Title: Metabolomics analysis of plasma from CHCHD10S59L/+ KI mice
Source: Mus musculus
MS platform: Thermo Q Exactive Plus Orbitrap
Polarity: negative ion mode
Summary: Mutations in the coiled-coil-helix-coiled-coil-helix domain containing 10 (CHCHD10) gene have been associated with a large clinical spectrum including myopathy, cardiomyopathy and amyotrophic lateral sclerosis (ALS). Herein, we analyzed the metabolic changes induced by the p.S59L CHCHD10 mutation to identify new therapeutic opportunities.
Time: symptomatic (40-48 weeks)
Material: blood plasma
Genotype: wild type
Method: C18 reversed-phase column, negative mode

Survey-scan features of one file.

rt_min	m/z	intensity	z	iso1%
2.42	119.034	4.1e5	-	-
2.45	145.050	2.3e5	-	-
2.46	118.926	3.1e5	-	-
2.48	145.050	2.6e5	1	11
2.50	130.086	6.0e5	-	-
2.52	292.141	8.2e5	-	-
2.52	202.108	2.8e5	1	13
2.53	118.926	3.4e5	-	-
2.54	99.925	5.0e5	-	-
2.55	227.067	9.1e5	1	10
2.55	273.073	5.5e5	-	-
2.55	118.926	3.2e5	-	-
2.58	260.024	2.4e5	-	-
2.61	99.925	4.9e5	-	-
2.63	103.039	6.3e5	-	-
2.64	98.963	1.9e5	-	-
2.64	118.926	3.1e5	-	-
2.66	118.926	3.0e5	-	-
2.66	194.012	2.0e5	-	-
2.68	118.926	2.8e5	-	-
2.73	97.958	1.8e5	-	-
2.75	118.926	3.2e5	-	-
2.78	118.926	3.1e5	-	-
2.80	119.034	3.2e5	-	-
2.80	118.926	2.5e5	-	-
2.82	118.926	3.1e5	-	-
2.82	61.987	2.4e5	-	-
2.83	239.903	4.4e5	-	-
2.84	118.926	2.8e5	-	-
2.85	103.039	4.1e5	-	-
2.85	173.008	1.9e5	-	-
2.85	99.925	5.0e5	-	-
2.91	188.002	3.4e5	1	8
2.92	118.926	3.0e5	-	-
2.92	131.034	5.3e5	1	7
2.92	61.987	2.5e5	-	-
2.92	111.019	1.8e5	-	-
2.93	267.074	2.0e5	1	14
2.94	118.926	2.9e5	-	-
2.96	99.925	5.1e5	-	-
3.02	118.926	3.1e5	-	-
3.15	285.910	2.4e5	-	-
3.18	118.926	2.8e5	-	-
3.25	61.987	2.3e5	-	-
3.28	61.987	2.5e5	-	-
3.34	145.050	2.7e5	-	-
3.34	113.925	1.9e5	-	-
3.36	308.995	7.1e5	-	-
3.36	99.925	5.1e5	-	-
3.36	232.059	3.1e5	1	14
3.37	294.030	1.7e5	1	14
3.37	113.925	2.1e5	-	-
3.38	370.128	2.0e5	-	-
3.39	118.926	2.7e5	-	-
3.39	61.987	2.4e5	-	-
3.41	387.115	2.1e5	-	-
3.44	118.926	2.6e5	-	-
3.47	118.926	2.8e5	-	-
3.48	61.987	2.4e5	-	-
3.52	146.960	1.7e5	-	-
3.54	113.925	1.7e5	-	-
3.60	118.926	2.8e5	-	-
3.68	99.925	4.0e5	-	-
3.69	118.926	2.7e5	-	-
3.72	113.925	1.7e5	-	-
3.75	118.926	2.6e5	-	-
3.79	113.925	1.7e5	-	-
3.87	113.023	2.6e5	1	8
3.89	113.023	2.4e5	-	-
3.89	142.050	1.7e5	-	-
3.91	117.055	3.1e5	1	6
3.99	90.932	2.1e5	-	-
4.01	113.925	1.7e5	-	-
4.02	118.926	2.8e5	-	-
4.06	118.926	2.4e5	-	-
4.11	146.960	1.8e5	-	-
4.12	170.941	1.9e5	-	-
4.13	139.006	1.7e5	-	-
4.14	90.932	2.1e5	-	-
4.15	118.926	2.8e5	-	-
4.18	118.926	2.5e5	-	-
4.19	61.987	2.5e5	-	-
4.26	235.072	2.2e5	-	-
4.26	118.926	2.5e5	-	-
4.27	198.936	9.2e5	-	-
4.29	308.099	2.0e5	-	-
4.32	118.926	2.6e5	-	-
4.34	146.960	1.7e5	-	-
4.34	61.987	2.7e5	-	-
4.41	118.926	2.8e5	-	-
4.47	118.926	2.5e5	-	-
4.52	283.069	8.6e5	-	-
4.53	118.926	2.5e5	-	-
4.56	118.926	2.4e5	-	-
4.58	118.926	2.6e5	-	-
4.60	118.926	2.6e5	-	-
4.63	61.987	2.7e5	-	-
4.72	113.925	2.0e5	-	-
4.74	119.034	4.4e5	-	-
4.74	118.926	2.7e5	-	-
4.75	215.868	8.5e5	-	-
4.77	217.865	5.6e5	-	-
4.77	61.987	2.9e5	-	-
4.77	118.926	2.3e5	-	-
4.82	117.055	3.8e5	-	-
4.83	118.926	2.6e5	-	-
4.85	117.055	5.5e5	1	8
4.85	118.926	2.7e5	-	-
4.85	261.979	1.9e5	-	-
4.86	159.065	2.2e5	-	-
4.88	235.082	4.5e5	-	-
4.89	113.925	2.4e5	-	-
4.90	128.034	4.2e5	-	-
4.90	118.926	2.5e5	-	-
4.91	96.968	3.8e5	-	-
4.95	113.925	2.2e5	-	-
4.95	61.987	3.0e5	-	-
4.99	326.125	8.4e5	1	17
5.00	164.071	3.3e5	1	11
5.00	118.926	2.6e5	-	-
5.00	236.093	2.1e5	-	-
5.03	90.026	1.8e5	-	-
5.04	118.926	2.9e5	-	-
5.08	118.926	2.5e5	-	-
5.11	313.057	2.1e5	1	19
5.12	113.925	2.6e5	-	-
5.13	386.006	2.3e5	1	22
5.13	401.925	1.7e5	-	-
5.13	375.977	1.7e5	-	-
5.13	277.060	4.6e5	1	13
5.13	365.948	3.3e5	1	12
5.13	118.926	2.7e5	-	-
5.20	118.926	2.7e5	-	-
5.20	231.932	4.3e5	-	-
5.20	103.039	2.4e5	-	-
5.25	187.061	3.5e5	1	10
5.25	118.926	2.8e5	-	-
5.25	357.021	1.7e5	-	-
5.25	337.977	1.7e5	-	-
5.26	333.041	4.3e5	1	17
5.26	338.947	2.8e5	1	16
5.26	552.096	2.7e5	1	27
5.26	336.950	2.2e5	1	13
5.26	394.011	5.3e5	1	18
5.26	407.173	5.1e5	1	28
5.26	116.049	3.9e5	-	-
5.26	429.155	3.7e5	1	29
5.26	287.044	3.5e5	1	21
5.26	261.042	2.6e5	1	14
5.26	351.014	1.7e5	1	18
5.27	99.925	6.6e5	-	-
5.27	113.925	3.5e5	-	-
5.27	61.987	2.9e5	-	-
5.27	117.918	2.1e5	-	-
5.28	131.034	4.7e5	1	8
5.32	100.003	1.8e5	-	-
5.33	204.981	2.5e5	1	9
5.34	117.055	2.5e5	-	-
5.37	118.926	2.6e5	-	-
5.37	159.859	2.5e5	-	-
5.37	197.808	2.3e5	-	-
5.37	195.810	1.8e5	-	-
5.44	118.926	2.6e5	-	-
5.51	61.987	2.8e5	-	-
5.52	118.926	2.5e5	-	-
5.52	113.925	2.8e5	-	-
5.53	205.839	7.1e5	-	-
5.53	118.926	2.9e5	-	-
5.53	209.834	2.4e5	-	-
5.57	118.926	2.7e5	-	-
5.58	414.097	2.9e5	1	23
5.58	113.925	2.8e5	-	-
5.59	125.023	1.9e5	1	9
5.60	61.987	2.8e5	-	-
5.61	118.926	2.9e5	-	-
5.62	158.081	1.0e6	1	8
5.65	184.061	2.8e5	1	10
5.65	286.091	2.0e5	1	13
5.67	128.034	3.5e5	-	-
5.68	215.868	8.1e5	-	-
5.69	136.871	2.9e5	-	-
5.70	131.034	4.0e5	-	-
5.71	176.038	4.7e5	-	-
5.71	96.968	3.5e5	-	-
5.72	118.926	3.1e5	-	-
5.73	202.018	1.7e5	-	-
5.73	113.925	3.0e5	-	-
5.74	118.926	3.0e5	-	-
5.76	202.108	1.0e6	1	10
5.79	153.055	1.7e5	1	13
5.79	109.065	2.1e5	-	-
5.81	203.082	2.1e5	1	17
5.81	365.136	7.3e5	1	22
5.83	103.039	2.0e5	-	-
5.84	118.926	2.7e5	-	-
5.90	61.987	2.9e5	-	-
5.91	118.926	2.9e5	-	-
5.92	200.092	8.5e5	1	9
5.94	119.034	4.0e5	-	-
5.94	395.194	3.3e5	1	22
5.97	102.956	2.0e5	-	-
5.98	118.926	2.9e5	-	-
5.98	117.918	2.0e5	-	-
5.99	287.017	9.8e5	1	11
6.02	249.038	1.8e5	1	12
6.04	118.926	2.8e5	-	-
6.07	99.925	7.3e5	-	-
6.07	118.926	3.0e5	-	-
6.07	117.918	1.9e5	-	-
6.08	61.987	3.2e5	-	-
6.12	118.926	3.0e5	-	-
6.12	103.039	2.2e5	-	-
6.16	146.938	2.3e5	-	-
6.19	208.061	1.1e6	1	10
6.19	101.023	3.2e5	-	-
6.19	118.926	2.8e5	-	-
6.22	204.981	1.7e5	-	-
6.22	103.039	2.2e5	-	-
6.25	101.060	4.6e5	-	-
6.26	131.070	2.1e5	-	-
6.26	229.003	1.7e5	-	-
6.27	118.926	2.7e5	-	-
6.28	289.974	3.1e5	1	13
6.29	202.108	3.7e5	1	11
6.29	156.066	3.6e5	1	9
6.30	180.030	3.1e5	1	10
6.30	167.032	8.4e5	-	-
6.31	118.926	2.8e5	-	-
6.34	158.081	2.0e5	-	-
6.34	118.926	2.9e5	-	-
6.38	118.926	2.6e5	-	-
6.39	144.045	5.6e5	-	-
6.40	262.141	2.2e5	-	-
6.41	276.157	3.7e5	-	-
6.42	132.867	3.6e5	-	-
6.42	96.968	3.3e5	-	-
6.42	118.926	2.7e5	-	-
6.43	61.987	3.1e5	-	-
6.44	169.014	1.9e5	-	-
6.45	199.061	1.7e5	-	-
6.46	190.054	4.2e5	1	10
6.48	61.987	2.7e5	-	-
6.49	259.130	6.2e5	1	13
6.51	222.077	4.4e5	1	14
6.51	118.926	2.8e5	-	-
6.54	285.182	2.0e5	-	-
6.55	118.926	2.8e5	-	-
6.57	119.034	4.7e5	-	-
6.58	244.029	1.7e5	-	-
6.59	118.926	2.7e5	-	-
6.59	337.145	2.5e5	1	20
6.62	174.022	8.9e5	1	9
6.63	118.926	2.7e5	-	-
6.64	219.087	6.2e5	-	-
6.65	61.987	3.1e5	-	-
6.65	269.067	1.9e5	1	20
6.67	118.926	2.8e5	-	-
6.67	113.023	2.2e5	-	-
6.71	118.926	2.7e5	-	-
6.73	202.108	5.0e5	1	14
6.76	289.051	1.9e5	-	-
6.76	321.150	4.7e5	1	15
6.77	99.925	7.3e5	-	-
6.77	123.031	3.8e5	-	-
6.77	250.034	5.6e5	1	10
6.77	117.918	2.4e5	-	-
6.77	122.024	2.0e5	-	-
6.78	182.045	8.3e5	1	8
6.79	118.926	2.8e5	-	-
6.83	118.926	2.8e5	-	-
6.85	61.987	2.8e5	-	-
6.85	90.932	2.2e5	-	-
6.85	127.039	4.5e5	1	6
6.86	118.926	2.7e5	-	-
6.88	216.981	4.2e5	-	-
6.88	61.987	2.9e5	-	-
6.89	117.918	2.2e5	-	-
6.90	244.119	5.1e5	1	11
6.90	117.918	2.1e5	-	-
6.91	132.867	5.9e5	-	-
6.91	102.956	4.0e5	-	-
6.91	134.864	3.2e5	-	-
6.91	180.972	2.1e5	-	-
6.91	248.961	1.8e5	-	-
6.92	279.102	3.7e5	1	12
6.95	293.115	3.2e5	1	17
6.95	61.987	2.8e5	-	-
6.96	118.926	2.6e5	-	-
6.97	251.114	2.5e5	1	15
6.97	146.960	3.4e5	-	-
6.98	143.070	1.9e5	-	-
6.99	119.034	4.2e5	-	-
7.00	118.926	2.9e5	-	-
7.01	158.081	9.3e5	1	8
7.01	206.046	5.7e5	-	-
7.03	61.987	3.0e5	-	-
7.03	118.926	2.8e5	-	-
7.04	190.990	1.7e5	-	-
7.09	119.034	5.1e5	-	-
7.09	157.050	2.0e5	-	-
7.09	197.808	2.7e5	-	-
7.10	109.028	9.2e5	1	8
7.10	425.103	4.0e5	1	33
7.10	118.926	3.1e5	-	-
7.10	441.062	3.0e5	1	21
7.10	330.956	1.7e5	-	-
7.10	390.027	1.7e5	1	25
7.10	340.984	7.4e5	-	-
7.10	179.047	4.9e5	-	-
7.10	148.040	4.6e5	-	-
7.10	290.065	2.0e5	-	-
7.10	315.913	2.0e5	-	-
7.11	311.918	3.1e5	-	-
7.11	358.951	2.2e5	-	-
7.11	77.038	1.9e5	-	-
7.11	308.009	1.1e6	1	13
7.11	236.010	1.1e6	-	-
7.11	355.000	8.1e5	-	-
7.11	368.979	7.9e5	-	-
7.11	338.893	7.3e5	1	15
7.11	99.924	7.3e5	-	-
7.11	348.922	6.5e5	-	-
7.11	296.951	5.2e5	1	9
7.11	306.979	4.3e5	1	18
7.11	350.919	4.1e5	1	17
7.11	447.079	2.9e5	-	-
7.11	395.065	2.9e5	1	18
7.11	342.887	2.4e5	-	-
7.11	263.029	2.3e5	-	-
7.11	320.927	2.1e5	-	-
7.12	322.974	5.0e5	-	-
7.12	317.969	4.0e5	1	20
7.12	313.915	3.9e5	-	-
7.12	375.997	2.6e5	-	-
7.12	132.044	2.5e5	-	-
7.12	195.810	2.4e5	-	-
7.12	294.979	2.2e5	-	-
7.12	214.028	2.1e5	-	-
7.12	161.849	1.7e5	-	-
7.12	262.013	3.4e5	-	-
7.12	160.841	2.2e5	-	-
7.12	77.038	1.8e5	-	-
7.12	390.962	1.7e5	1	32
7.13	207.836	6.8e5	-	-
7.13	314.026	5.1e5	1	18
7.13	132.867	3.9e5	-	-
7.13	238.007	3.5e5	-	-
7.13	118.926	2.5e5	-	-
7.13	125.872	2.2e5	-	-
7.13	187.873	1.9e5	-	-
7.13	127.869	1.8e5	-	-
7.15	217.865	5.4e5	-	-
7.17	268.081	1.7e5	-	-
7.20	118.926	2.9e5	-	-
7.20	134.874	2.7e5	-	-
7.20	261.008	5.1e5	-	-
7.20	117.918	2.5e5	-	-
7.21	132.867	3.7e5	-	-
7.21	118.926	2.7e5	-	-
7.26	244.119	4.2e5	1	14
7.27	118.926	2.8e5	-	-
7.30	314.173	2.0e5	1	17
7.31	363.027	2.2e5	1	12
7.31	119.034	4.5e5	-	-
7.31	118.926	2.8e5	-	-
7.31	111.080	2.0e5	-	-
7.31	203.092	1.7e5	-	-
7.32	61.987	3.5e5	-	-
7.34	174.828	1.9e5	-	-
7.37	201.076	3.3e5	-	-
7.39	217.017	6.2e5	1	9
7.39	199.058	1.8e5	-	-
7.40	131.070	7.6e5	-	-
7.41	118.926	2.8e5	-	-
7.42	117.918	2.5e5	-	-
7.42	201.889	1.7e5	-	-
7.46	122.893	3.2e5	-	-
7.46	118.926	2.8e5	-	-
7.47	317.092	2.2e5	-	-
7.48	170.082	2.8e5	1	12
7.49	246.992	2.0e5	1	10
7.49	227.997	1.7e5	-	-
7.51	118.926	3.0e5	-	-
7.52	117.918	3.2e5	-	-
7.54	136.871	3.1e5	-	-
7.54	202.018	2.3e5	-	-
7.54	203.056	1.9e5	-	-
7.55	243.135	4.1e5	1	14
7.55	107.049	3.8e5	-	-
7.55	151.039	3.0e5	1	9
7.55	118.926	2.8e5	-	-
7.56	217.017	3.4e5	1	10
7.58	299.198	2.1e5	1	17
7.59	90.932	2.1e5	-	-
7.61	192.928	2.0e5	-	-
7.61	285.135	1.9e5	1	24
7.63	328.990	3.0e5	-	-
7.63	330.987	1.8e5	-	-
7.64	331.141	2.5e5	-	-
7.65	200.986	2.4e5	1	8
